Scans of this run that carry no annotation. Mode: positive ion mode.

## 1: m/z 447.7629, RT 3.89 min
{"masses": [89.0560, 133.0795, 144.0783, 146.0908, 177.1079, 195.0609, 199.1250, 208.0732, 209.0772, 221.1358, 233.0754, 239.1452, 263.0768, 263.1272, 265.1614, 267.1554, 293.0840, 309.1864, 396.2022, 445.1751, 445.2294, 446.1897], "heights": [59, 95, 17, 20, 100, 18, 17, 18, 17, 34, 26, 26, 24, 22, 17, 25, 17, 26, 17, 35, 30, 17]}

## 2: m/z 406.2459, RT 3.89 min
{"masses": [97.0588, 133.0825, 149.0604, 203.0597, 210.0567, 218.1007, 221.1146, 224.1678, 225.1382, 227.0521, 232.0896, 233.0500, 236.1025, 240.9912, 245.0679, 259.1022, 263.0801, 271.0879, 272.1472, 273.1458, 312.1840, 404.1874], "heights": [6, 7, 5, 7, 5, 5, 5, 5, 7, 6, 5, 5, 5, 5, 11, 5, 5, 5, 100, 10, 5, 5]}

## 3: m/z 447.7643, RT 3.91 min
{"masses": [89.0549, 97.0254, 115.0610, 131.0646, 133.0822, 142.9394, 154.0335, 177.1063, 195.1040, 208.0692, 219.1048, 221.1395, 225.0723, 239.1409, 261.1141, 263.0786, 263.1181, 264.0837, 265.1558, 267.1544, 283.1750, 355.1114], "heights": [13, 9, 9, 11, 100, 14, 10, 34, 10, 11, 9, 14, 15, 12, 25, 18, 18, 13, 11, 16, 37, 10]}

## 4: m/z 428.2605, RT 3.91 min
{"masses": [89.0564, 133.0804, 211.0901, 225.0188, 227.0553, 232.0668, 233.0686, 234.0852, 238.1152, 239.0890, 239.1551, 241.1433, 243.0278, 245.0666, 260.0338, 261.0405, 263.0759, 263.1620, 279.0509, 408.1235, 413.1239, 426.2109], "heights": [14, 10, 11, 15, 24, 100, 18, 33, 10, 10, 14, 9, 12, 45, 13, 55, 68, 10, 34, 16, 11, 11]}

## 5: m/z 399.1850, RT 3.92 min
{"masses": [105.0288, 137.0418, 173.0615, 191.0726, 193.0687, 194.0669, 203.1041, 211.0901, 212.0902, 213.0745, 229.0891, 230.0927, 231.0852, 245.0640, 247.1001, 248.1020, 249.0972, 263.0781, 381.1717, 382.1770, 383.1629, 399.1833], "heights": [2, 2, 3, 9, 12, 2, 2, 72, 8, 2, 100, 13, 7, 4, 71, 13, 10, 3, 11, 4, 4, 15]}

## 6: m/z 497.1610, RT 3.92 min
{"masses": [107.0439, 137.0539, 181.0441, 182.0477, 187.1073, 213.0700, 229.0910, 247.1015, 248.1066, 261.1164, 263.0800, 307.1483, 309.1348, 309.2001, 357.1158, 381.1719, 399.1847, 401.1795, 494.2636, 494.7640, 495.2611, 497.1626], "heights": [19, 10, 25, 12, 18, 14, 15, 22, 15, 14, 10, 16, 12, 10, 19, 18, 44, 13, 19, 19, 23, 100]}

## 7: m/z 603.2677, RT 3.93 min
{"masses": [181.0443, 227.0566, 228.0567, 245.0672, 246.0714, 263.0774, 264.0807, 265.0826, 281.0900, 291.1211, 293.1361, 337.1006, 365.1341, 397.1476, 399.1907, 415.1618, 416.1645, 417.1679, 419.1600, 433.1726, 434.1768], "heights": [1, 15, 1, 35, 2, 80, 8, 2, 10, 3, 1, 1, 4, 1, 1, 100, 21, 3, 1, 9, 2]}

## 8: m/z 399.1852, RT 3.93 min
{"masses": [161.0924, 175.0354, 175.0670, 181.0846, 191.0731, 193.0711, 203.1079, 211.0876, 211.1227, 212.0837, 213.0735, 229.0887, 230.0906, 231.0890, 245.0684, 247.0998, 248.1020, 249.0982, 263.0812, 381.1733, 382.1723, 399.1841], "heights": [2, 2, 2, 3, 12, 10, 3, 47, 2, 6, 4, 100, 19, 13, 3, 67, 12, 9, 5, 8, 3, 13]}

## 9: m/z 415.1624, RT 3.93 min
{"masses": [153.0167, 171.0286, 181.0467, 185.0464, 189.0386, 207.0517, 209.0451, 210.0483, 225.1420, 227.0556, 228.0584, 229.0906, 230.0905, 233.0714, 233.1088, 245.0675, 246.0693, 247.1011, 263.0770, 264.0823, 267.0633, 281.0892], "heights": [4, 6, 4, 4, 7, 5, 29, 4, 4, 44, 8, 5, 3, 4, 4, 100, 4, 3, 87, 4, 4, 8]}

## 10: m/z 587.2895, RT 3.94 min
{"masses": [107.0449, 209.0817, 245.0654, 247.0987, 248.1111, 261.1125, 263.0761, 268.0942, 277.1039, 337.1010, 338.1012, 365.1356, 381.1774, 383.1772, 399.1843, 399.2613, 400.1874, 401.1844, 402.1830, 415.1648, 416.1614, 498.2159], "heights": [5, 3, 4, 12, 4, 3, 14, 5, 3, 14, 4, 4, 16, 4, 100, 4, 27, 22, 4, 13, 5, 3]}

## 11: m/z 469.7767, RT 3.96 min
{"masses": [89.0544, 102.0655, 133.0815, 144.0735, 155.0966, 177.1114, 195.1395, 215.0746, 221.1373, 233.1127, 261.1022, 262.1054, 268.0950, 283.1655, 284.1371, 284.1767, 324.0978, 333.1572, 375.2065, 385.1622, 460.2297, 467.2650], "heights": [45, 9, 100, 20, 15, 52, 9, 8, 16, 17, 26, 13, 19, 10, 11, 12, 10, 10, 11, 9, 9, 18]}

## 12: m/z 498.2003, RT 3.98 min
{"masses": [107.0444, 108.0509, 133.0605, 145.0607, 147.0768, 161.0927, 175.1069, 181.0439, 187.1079, 188.1156, 205.1210, 259.0859, 268.0944, 281.1515, 282.1541, 299.1646, 300.1644, 317.1717, 417.1679, 418.1805, 495.2775, 498.2020], "heights": [100, 7, 33, 5, 18, 9, 4, 4, 41, 7, 3, 9, 20, 61, 21, 12, 5, 6, 7, 4, 6, 16]}

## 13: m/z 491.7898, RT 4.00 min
{"masses": [89.0542, 107.0443, 123.0381, 133.0818, 144.0729, 177.1085, 187.1079, 195.1222, 221.1334, 223.1281, 233.0748, 239.1456, 263.1209, 269.0921, 279.1188, 279.1540, 281.1295, 281.1697, 283.1703, 285.0599, 301.0947, 319.1083], "heights": [38, 15, 15, 100, 19, 76, 14, 12, 21, 14, 34, 15, 22, 15, 22, 30, 25, 21, 36, 20, 28, 14]}

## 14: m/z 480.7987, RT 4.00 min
{"masses": [107.0445, 108.0489, 133.0590, 133.0817, 147.0784, 155.0941, 161.0905, 177.1090, 181.0403, 187.1065, 233.0736, 235.0815, 251.0717, 267.1519, 268.0875, 269.0935, 270.1039, 281.1491, 375.1920, 388.1196, 479.1990, 479.2393], "heights": [100, 10, 40, 27, 7, 8, 7, 13, 8, 51, 18, 7, 8, 9, 8, 8, 8, 21, 8, 8, 11, 16]}

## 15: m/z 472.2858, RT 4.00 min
{"masses": [87.0344, 89.0564, 105.0289, 111.0666, 133.0828, 158.9999, 177.1037, 181.0444, 215.0184, 222.1373, 233.0741, 234.0790, 259.0853, 261.1069, 262.1145, 263.1220, 265.1378, 268.0958, 269.0818, 283.1729, 301.0896, 393.1497], "heights": [5, 10, 4, 4, 8, 5, 7, 9, 4, 4, 82, 8, 5, 100, 11, 63, 31, 16, 4, 5, 5, 4]}

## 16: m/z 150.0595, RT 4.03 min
{"masses": [75.0164, 77.0122, 77.0341, 77.0547, 78.0387, 95.0432, 104.8650, 105.0287, 106.0319], "heights": [2, 1, 46, 3, 4, 3, 2, 100, 17]}

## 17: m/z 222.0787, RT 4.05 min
{"masses": [85.0155, 105.0292, 106.0311, 106.0558, 139.0370, 145.0280, 147.0479, 149.0524, 163.0215, 164.0222, 165.0703, 173.0169, 181.0305, 182.0305, 183.0268, 189.0361, 192.0861, 199.0415, 200.0441, 201.0412, 207.0472, 208.0457], "heights": [3, 57, 13, 3, 3, 4, 5, 11, 14, 7, 5, 6, 27, 11, 4, 7, 3, 100, 20, 19, 16, 6]}

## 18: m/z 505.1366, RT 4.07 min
{"masses": [105.0308, 160.9869, 178.9972, 181.0420, 197.0085, 215.0201, 216.0226, 233.0289, 233.0743, 249.0416, 249.1470, 267.0511, 285.0625, 286.0665, 293.1336, 293.1645, 295.0460, 295.1492, 296.0556, 296.1544, 311.0803, 313.0586], "heights": [7, 9, 21, 7, 25, 95, 5, 8, 13, 21, 6, 65, 100, 17, 13, 6, 70, 36, 9, 8, 6, 56]}

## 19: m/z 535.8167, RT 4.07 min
{"masses": [89.0534, 105.0302, 133.0827, 144.0752, 166.0884, 177.1088, 181.0476, 188.1021, 210.1113, 221.1374, 233.0743, 267.0776, 283.1797, 285.0652, 323.1012, 323.1431, 323.1831, 324.1104, 325.1125, 325.1976, 527.8018, 534.2659], "heights": [12, 14, 100, 15, 23, 75, 15, 12, 12, 14, 28, 12, 13, 19, 15, 33, 15, 16, 18, 70, 13, 12]}

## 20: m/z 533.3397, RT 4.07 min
{"masses": [89.0527, 105.0286, 131.0673, 133.0803, 166.0862, 177.1095, 221.1353, 233.0788, 243.1479, 283.1744, 321.1631, 323.1057, 323.1434, 323.1781, 324.1003, 324.1413, 325.1241, 325.1966, 326.2021, 429.1522, 429.6537, 531.1785], "heights": [26, 11, 12, 82, 17, 100, 16, 12, 17, 12, 17, 11, 32, 12, 13, 17, 15, 54, 14, 12, 11, 13]}

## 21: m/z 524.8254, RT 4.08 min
{"masses": [89.0546, 124.0744, 131.0640, 133.0827, 137.0553, 153.0498, 177.1098, 181.0466, 185.0748, 199.0571, 207.1004, 233.0750, 283.0284, 283.1713, 313.1247, 317.1352, 326.0865, 327.1640, 330.0526, 353.2240, 522.2805, 523.2714], "heights": [13, 7, 10, 26, 8, 8, 23, 100, 52, 25, 9, 20, 10, 13, 8, 9, 11, 8, 13, 8, 11, 11]}

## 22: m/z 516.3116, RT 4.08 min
{"masses": [87.0369, 133.0830, 137.0979, 151.0335, 177.1098, 181.0471, 191.1357, 230.0646, 233.0729, 234.0750, 282.0844, 283.1711, 285.0603, 299.0643, 305.1351, 306.1382, 307.1103, 307.1552, 307.1946, 309.1271, 365.0222, 415.1348], "heights": [14, 27, 11, 22, 13, 16, 11, 13, 66, 10, 12, 16, 14, 10, 100, 41, 13, 29, 13, 21, 14, 13]}

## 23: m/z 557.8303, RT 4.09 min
{"masses": [89.0546, 133.0820, 134.0856, 144.0739, 149.0553, 155.0949, 175.0919, 177.1091, 178.1136, 188.0963, 221.1383, 222.1381, 233.0760, 239.1468, 283.1726, 347.0054, 347.0326, 347.1481, 349.2019, 365.0205, 366.0215, 549.3145], "heights": [52, 100, 12, 17, 12, 29, 16, 81, 13, 12, 31, 14, 32, 20, 53, 20, 12, 13, 34, 55, 15, 13]}

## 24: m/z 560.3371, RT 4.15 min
{"masses": [124.0723, 133.0824, 159.1002, 175.0907, 227.1228, 233.0711, 235.1210, 241.1504, 247.1266, 293.1372, 337.1011, 338.1151, 351.1724, 351.2122, 365.1384, 380.1542, 388.1419, 449.6562, 499.1962, 515.1610, 516.1616, 533.1624], "heights": [11, 31, 14, 14, 18, 15, 12, 11, 15, 11, 100, 15, 28, 12, 12, 12, 14, 15, 12, 32, 13, 14]}

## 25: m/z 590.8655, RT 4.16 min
{"masses": [133.0819, 151.0507, 175.0946, 177.1095, 178.1148, 199.1175, 221.1355, 261.1082, 275.1277, 277.1008, 277.1374, 278.1079, 279.1552, 283.1719, 309.1974, 337.1033, 338.1089, 353.2090, 365.1343, 366.1337, 588.3291, 589.3231], "heights": [43, 9, 11, 37, 16, 8, 17, 9, 10, 48, 16, 14, 15, 18, 9, 100, 17, 9, 91, 17, 8, 13]}

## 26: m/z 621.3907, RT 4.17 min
{"masses": [89.0555, 133.0825, 166.0883, 177.1089, 187.1098, 188.1024, 225.0720, 233.0792, 239.1477, 277.1015, 277.1427, 278.1070, 281.1485, 283.1740, 305.1306, 307.1440, 307.1855, 337.1037, 353.2113, 365.1327, 612.8727, 619.3160], "heights": [35, 97, 25, 70, 21, 22, 16, 17, 28, 100, 22, 23, 16, 21, 27, 17, 14, 33, 23, 44, 21, 15]}

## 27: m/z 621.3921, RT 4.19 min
{"masses": [89.0541, 133.0818, 166.0852, 175.0945, 177.1087, 178.1100, 188.1015, 207.0579, 221.1349, 232.1314, 243.1475, 265.1614, 277.1020, 278.1087, 279.1544, 283.1731, 305.1349, 327.1985, 337.1015, 365.1307, 397.2434, 485.3142], "heights": [7, 73, 7, 7, 43, 7, 10, 7, 19, 7, 7, 8, 100, 10, 7, 15, 8, 14, 18, 24, 8, 7]}

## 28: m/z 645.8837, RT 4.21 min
{"masses": [89.0555, 117.0889, 131.0690, 133.0813, 144.0735, 149.0553, 166.0871, 177.1091, 188.0980, 221.1342, 239.1452, 283.1724, 299.1643, 315.1159, 327.2032, 337.1029, 353.2107, 365.1322, 637.3604, 637.8713, 643.9059, 645.8821], "heights": [18, 13, 12, 100, 13, 48, 29, 57, 19, 46, 14, 14, 9, 9, 19, 23, 10, 13, 13, 9, 9, 12]}

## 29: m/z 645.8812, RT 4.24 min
{"masses": [87.0381, 89.0560, 133.0828, 149.0556, 150.0583, 166.0889, 177.1089, 178.1132, 195.1234, 221.1337, 239.1438, 283.1735, 315.1244, 337.1025, 349.0281, 365.1404, 451.9447, 635.3900, 637.8804, 643.2377, 643.2973, 644.2350], "heights": [13, 16, 35, 100, 11, 12, 31, 9, 8, 15, 9, 14, 14, 31, 9, 12, 8, 10, 8, 17, 8, 10]}

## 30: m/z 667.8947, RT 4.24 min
{"masses": [89.0553, 133.0811, 134.0842, 144.0747, 155.0941, 177.1093, 188.0981, 193.0780, 210.1104, 221.1364, 233.0701, 265.1608, 276.1482, 283.1704, 337.1070, 353.0780, 353.1908, 365.1389, 657.4127, 659.3843, 665.9183, 667.8974], "heights": [17, 100, 11, 17, 9, 71, 18, 8, 12, 15, 11, 20, 8, 10, 9, 12, 10, 10, 13, 11, 16, 17]}

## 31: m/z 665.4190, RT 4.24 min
{"masses": [109.0614, 133.0822, 177.1080, 179.1041, 188.0985, 199.1191, 210.1152, 221.1354, 239.1413, 265.1640, 283.1760, 327.2062, 337.1022, 338.1048, 349.1955, 350.1925, 351.1197, 351.1785, 351.2183, 353.2088, 663.3672, 665.4290], "heights": [9, 100, 61, 8, 8, 9, 11, 40, 10, 17, 9, 9, 29, 17, 20, 9, 9, 15, 11, 11, 10, 10]}

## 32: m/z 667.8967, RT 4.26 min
{"masses": [89.0522, 131.0649, 133.0824, 166.0841, 177.1078, 188.1018, 221.1327, 232.1241, 239.1401, 265.1582, 276.1577, 283.1697, 324.1549, 325.1288, 325.1932, 337.0992, 338.1083, 351.2132, 353.2109, 365.1364, 659.3901, 665.9093], "heights": [19, 14, 97, 22, 100, 33, 28, 16, 14, 22, 20, 47, 15, 19, 22, 36, 15, 59, 17, 28, 14, 18]}

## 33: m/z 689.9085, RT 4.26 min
{"masses": [89.0573, 131.0652, 133.0825, 134.0833, 155.0963, 166.0840, 177.1081, 178.1092, 188.0971, 219.1191, 221.1336, 254.1362, 265.1600, 283.1770, 309.1927, 327.2034, 373.1199, 377.1698, 397.2439, 529.3226, 681.3959, 689.9011], "heights": [22, 17, 100, 22, 16, 63, 87, 17, 19, 16, 44, 24, 20, 47, 30, 20, 20, 17, 20, 17, 18, 39]}

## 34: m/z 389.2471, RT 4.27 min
{"masses": [93.0652, 96.0455, 105.0617, 153.0710, 163.0218, 173.0350, 179.0668, 189.0913, 193.0860, 194.0918, 199.0422, 199.0650, 209.0661, 217.0188, 223.0275, 226.0730, 233.0371, 235.1363, 249.0529, 269.1543, 387.2701, 389.2480], "heights": [3, 2, 3, 3, 3, 3, 4, 3, 11, 3, 3, 3, 12, 3, 3, 3, 3, 3, 4, 3, 3, 100]}

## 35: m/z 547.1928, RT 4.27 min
{"masses": [93.0682, 233.0755, 277.1017, 337.0504, 337.1021, 338.1060, 339.1047, 349.1999], "heights": [1, 13, 1, 1, 100, 18, 2, 1]}

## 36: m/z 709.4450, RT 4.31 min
{"masses": [89.0544, 133.0836, 157.0829, 166.0807, 177.1099, 181.0504, 235.1284, 264.1473, 265.1613, 291.1561, 337.1024, 350.7595, 365.1331, 366.1365, 367.1369, 367.2120, 369.2329, 399.1019, 452.9133, 545.5234, 569.3239, 593.1722], "heights": [5, 12, 4, 4, 13, 5, 4, 4, 4, 6, 11, 4, 100, 34, 4, 6, 5, 6, 5, 4, 5, 4]}

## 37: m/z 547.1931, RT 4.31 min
{"masses": [233.0743, 234.0792, 277.0885, 335.1824, 337.1026, 338.1051, 339.1137, 365.1295], "heights": [12, 1, 1, 1, 100, 18, 2, 1]}

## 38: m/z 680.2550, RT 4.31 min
{"masses": [109.0647, 121.0610, 131.0790, 139.0671, 181.0952, 191.1108, 219.1327, 243.0941, 335.1844, 337.1016, 337.1926, 338.1079, 339.1067, 365.1340, 365.1897, 366.1382, 367.1419, 367.2050, 383.1314, 393.2346], "heights": [1, 1, 1, 1, 1, 1, 2, 2, 2, 45, 2, 8, 2, 100, 3, 21, 3, 2, 1, 1]}

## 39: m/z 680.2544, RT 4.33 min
{"masses": [138.0281, 181.0470, 209.0815, 243.0963, 244.1046, 251.1191, 279.1676, 335.1852, 337.1029, 337.1961, 338.1057, 338.1932, 339.1059, 351.2129, 355.2067, 356.1098, 365.1336, 365.1869, 366.1380, 367.1510, 369.1966, 369.2230], "heights": [1, 4, 2, 1, 1, 1, 1, 3, 51, 3, 10, 1, 2, 1, 1, 1, 100, 3, 23, 3, 1, 1]}

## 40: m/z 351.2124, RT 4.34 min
{"masses": [105.0286, 105.0695, 107.0448, 108.0461, 109.0381, 109.0955, 165.0482, 176.0108, 176.1365, 184.0890, 192.0611, 193.0583, 206.9893, 207.1297, 209.0664, 215.0225, 249.1385, 251.1242, 333.2012, 335.2130, 349.1913, 351.2131], "heights": [5, 5, 4, 6, 5, 4, 5, 6, 5, 6, 5, 4, 5, 4, 8, 7, 5, 4, 8, 5, 10, 100]}

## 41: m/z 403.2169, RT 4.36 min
{"masses": [95.0811, 109.0989, 133.0365, 137.0921, 149.0577, 199.0416, 203.1117, 205.1250, 207.0434, 207.1217, 213.0958, 225.0621, 229.0715, 231.1064, 247.0851, 248.0913, 249.1147, 265.0961, 323.2002, 341.2173, 342.2162, 367.1962], "heights": [14, 18, 12, 12, 19, 26, 37, 100, 20, 26, 22, 19, 21, 98, 17, 16, 26, 13, 14, 19, 17, 24]}

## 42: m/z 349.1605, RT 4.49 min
{"masses": [81.0662, 107.0451, 107.0840, 125.0938, 149.0566, 153.1166, 163.0068, 163.0329, 167.0706, 168.0672, 178.9989, 182.1060, 192.9562, 197.0430, 202.1064, 205.0676, 215.0193, 218.0334, 225.0517, 235.0889, 238.0312, 315.0233], "heights": [53, 100, 45, 45, 71, 49, 48, 49, 58, 48, 89, 67, 44, 53, 56, 45, 47, 48, 44, 47, 49, 62]}

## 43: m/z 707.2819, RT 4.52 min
{"masses": [105.0667, 107.0449, 127.0717, 131.0859, 137.0943, 157.0968, 209.1232, 249.1055, 283.1712, 291.1560, 311.0980, 338.1104, 339.2195, 363.2114, 365.1350, 366.1388, 367.1393, 367.2142, 391.1679, 393.2209, 485.2100, 509.2445], "heights": [4, 4, 4, 4, 5, 5, 4, 5, 12, 4, 4, 4, 5, 4, 100, 17, 7, 4, 5, 5, 22, 4]}

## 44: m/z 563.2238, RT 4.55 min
{"masses": [107.0422, 139.0323, 217.0766, 235.0899, 247.0887, 249.1044, 249.1429, 251.1644, 265.1378, 275.0578, 325.1994, 329.0910, 335.1842, 337.1014, 337.1578, 338.1068, 351.1357, 353.1259, 358.1589, 365.1371, 366.1397, 367.1408], "heights": [9, 4, 9, 4, 7, 13, 16, 10, 5, 4, 5, 4, 9, 100, 5, 25, 5, 4, 4, 5, 4, 4]}

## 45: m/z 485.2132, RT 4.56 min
{"masses": [143.0990, 147.0710, 161.0247, 221.0990, 233.0749, 247.0826, 249.1009, 261.1062, 262.1071, 263.0767, 276.1446, 287.1087, 295.0554, 296.2430, 310.0919, 314.0687, 331.1844, 352.1320, 357.1144, 369.1144, 468.1919, 485.2094], "heights": [10, 9, 8, 10, 12, 9, 14, 9, 11, 11, 11, 9, 10, 9, 9, 10, 8, 9, 8, 12, 10, 100]}

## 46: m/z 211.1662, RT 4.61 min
{"masses": [77.0357, 91.0494, 93.0658, 95.0447, 101.0202, 105.0288, 105.0659, 105.0871, 106.0283, 106.0665, 107.0813, 109.0614, 119.0797, 120.0221, 127.0589, 131.0673, 134.0078, 135.1130, 140.0477, 149.0568, 201.0344, 202.0132], "heights": [16, 19, 7, 5, 5, 100, 9, 5, 7, 8, 18, 7, 12, 4, 5, 5, 5, 6, 6, 15, 5, 5]}

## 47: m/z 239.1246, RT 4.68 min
{"masses": [77.0330, 105.0291, 106.0315, 109.0236, 110.9676, 115.0451, 145.0587, 145.0849, 145.9147, 149.0106, 163.0723, 165.9913, 185.0110, 185.0418, 197.0489, 202.0495, 217.0722, 218.0437], "heights": [12, 100, 13, 2, 2, 2, 2, 2, 2, 2, 3, 1, 1, 3, 2, 1, 1, 1]}

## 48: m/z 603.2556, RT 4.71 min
{"masses": [123.0369, 145.0478, 261.1078, 262.1115, 305.1525, 337.1022, 363.1754, 365.1340, 365.1857, 366.1393, 367.1397, 601.2493], "heights": [1, 1, 15, 2, 1, 2, 1, 100, 1, 16, 4, 1]}

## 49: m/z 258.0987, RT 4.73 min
{"masses": [81.0282, 105.0292, 105.0594, 106.0297, 106.0443, 142.0396, 142.9942, 148.9917, 152.0298, 160.9864, 163.0718, 164.0740, 165.0772, 172.9948, 177.1163, 178.0310, 203.0558, 215.0222, 228.0578, 235.1072, 236.9615, 243.1126], "heights": [5, 100, 4, 4, 4, 3, 5, 3, 5, 4, 24, 6, 3, 3, 3, 3, 4, 14, 4, 3, 4, 4]}

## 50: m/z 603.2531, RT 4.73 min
{"masses": [199.0407, 261.0800, 261.1086, 271.0583, 288.1590, 289.1400, 291.1522, 310.2192, 337.1037, 360.0546, 363.1794, 365.1325, 365.1958, 365.3037, 366.1362, 367.1394, 369.1879, 373.0704, 388.1640, 410.1389, 438.1019, 452.1270], "heights": [1, 2, 11, 1, 1, 5, 2, 1, 2, 1, 1, 100, 1, 1, 13, 3, 1, 1, 1, 1, 1, 1]}

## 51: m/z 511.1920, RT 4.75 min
{"masses": [95.0431, 133.0617, 175.9820, 178.0519, 184.0458, 191.1034, 215.1088, 217.0445, 233.0738, 235.0775, 235.1246, 261.1026, 271.0977, 276.1629, 310.1481, 310.2169, 333.1020, 366.1266, 371.0876, 371.2075, 403.2352, 511.1891], "heights": [10, 11, 10, 9, 11, 10, 9, 10, 21, 11, 9, 25, 10, 13, 10, 10, 18, 12, 13, 12, 10, 100]}

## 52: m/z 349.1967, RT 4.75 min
{"masses": [105.0269, 109.0805, 109.1005, 113.0556, 114.0872, 118.0843, 120.0462, 135.0745, 137.0197, 140.0660, 148.9744, 149.0792, 174.0883, 175.0822, 179.1105, 199.0233, 219.0303, 236.1615, 239.0562, 243.0581, 309.3112, 349.1950], "heights": [8, 7, 12, 8, 10, 8, 7, 8, 14, 8, 8, 8, 9, 9, 7, 7, 7, 7, 7, 8, 8, 100]}

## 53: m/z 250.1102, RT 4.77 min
{"masses": [105.0288, 117.0357, 135.0497, 145.0085, 160.0612, 163.0240, 163.0724, 165.0229, 165.9933, 181.0290, 183.0291, 199.0408, 200.0441, 201.0414, 203.0507, 205.0489, 221.0646, 222.0717, 223.0606, 239.0757, 240.0748, 241.0707], "heights": [72, 13, 12, 8, 6, 14, 8, 6, 5, 30, 5, 100, 27, 25, 9, 6, 36, 17, 9, 75, 33, 11]}

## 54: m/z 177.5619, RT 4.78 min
{"masses": [77.0303, 91.0482, 92.0510, 105.0301, 105.0701, 108.0880, 112.9896, 113.9871, 115.0057, 130.9926, 133.0202, 134.1020, 134.9928, 150.0596, 151.0260, 162.1283, 167.0180, 169.0356], "heights": [5, 8, 6, 100, 6, 6, 6, 7, 16, 8, 8, 6, 6, 6, 13, 6, 4, 7]}

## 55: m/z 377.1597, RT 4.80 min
{"masses": [105.0289, 106.0318, 160.9881, 163.0730, 173.0446, 178.9986, 191.0583, 197.0081, 209.0651, 215.0199, 216.0230, 233.0293, 249.0983, 258.0983, 259.1014, 260.0963, 267.1082, 277.0741, 295.0818, 296.0874, 313.0936, 314.0981], "heights": [20, 3, 4, 4, 2, 5, 4, 8, 4, 18, 2, 2, 5, 100, 6, 2, 3, 3, 15, 1, 20, 3]}

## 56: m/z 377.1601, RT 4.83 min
{"masses": [105.0291, 117.0743, 149.0573, 160.9854, 163.0723, 178.9997, 197.0078, 209.0743, 215.0153, 219.0316, 233.0403, 258.0992, 261.1044, 267.1121, 277.0745, 280.1035, 295.0789, 313.0924, 314.0969, 315.0970, 359.2351, 375.1853], "heights": [27, 5, 8, 6, 7, 9, 12, 13, 17, 7, 5, 100, 5, 5, 8, 6, 22, 37, 8, 5, 6, 6]}

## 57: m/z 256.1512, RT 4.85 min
{"masses": [77.0322, 78.0318, 105.0293, 105.0684, 106.0314, 107.0300, 116.9986, 123.0398, 130.9989, 147.9780, 149.0062, 160.9851, 163.0738, 165.9954, 178.9974, 184.0047, 197.0108, 202.0079, 215.0203, 216.0230, 217.0202, 233.0310], "heights": [6, 1, 100, 1, 9, 2, 2, 1, 1, 2, 2, 6, 8, 1, 11, 2, 4, 4, 13, 2, 1, 4]}

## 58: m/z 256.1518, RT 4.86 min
{"masses": [77.0333, 105.0291, 106.0314, 107.0332, 112.9851, 123.0401, 147.9789, 149.0094, 160.9865, 163.0726, 165.9900, 178.9967, 183.0325, 184.0049, 191.0520, 197.0090, 198.0111, 202.0100, 207.0522, 215.0196, 216.0240, 233.0322], "heights": [5, 100, 8, 2, 2, 2, 3, 3, 11, 9, 2, 8, 1, 1, 1, 13, 2, 5, 1, 24, 3, 1]}

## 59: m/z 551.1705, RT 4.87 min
{"masses": [160.9881, 163.0731, 178.9960, 197.0075, 215.0207, 233.0316, 261.1061, 277.0717, 295.0810, 296.0849, 313.0472, 313.0933, 314.0500, 314.1012, 315.0889, 315.1529, 331.0594, 332.0652, 333.0569, 399.1116, 417.1143, 515.1956], "heights": [8, 9, 18, 29, 66, 13, 19, 18, 83, 11, 15, 100, 6, 14, 6, 10, 86, 14, 13, 7, 11, 8]}

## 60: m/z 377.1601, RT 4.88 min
{"masses": [105.0293, 136.0609, 145.0662, 157.0477, 160.9873, 178.9978, 191.0551, 197.0093, 197.0797, 206.0845, 209.0667, 215.0194, 233.0310, 255.0501, 258.0988, 259.1031, 277.0729, 295.0832, 296.0868, 313.0939, 314.0938, 319.0457], "heights": [13, 3, 6, 4, 9, 11, 6, 15, 33, 9, 9, 37, 4, 3, 100, 5, 14, 46, 5, 27, 4, 4]}

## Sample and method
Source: Homo sapiens
Instrument: maXis
Study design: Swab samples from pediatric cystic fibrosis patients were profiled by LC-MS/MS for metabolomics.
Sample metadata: method: maXis LC-MS/MS; clinical group: pediatric cystic fibrosis
Dataset: Pediatric CF samples
Accession: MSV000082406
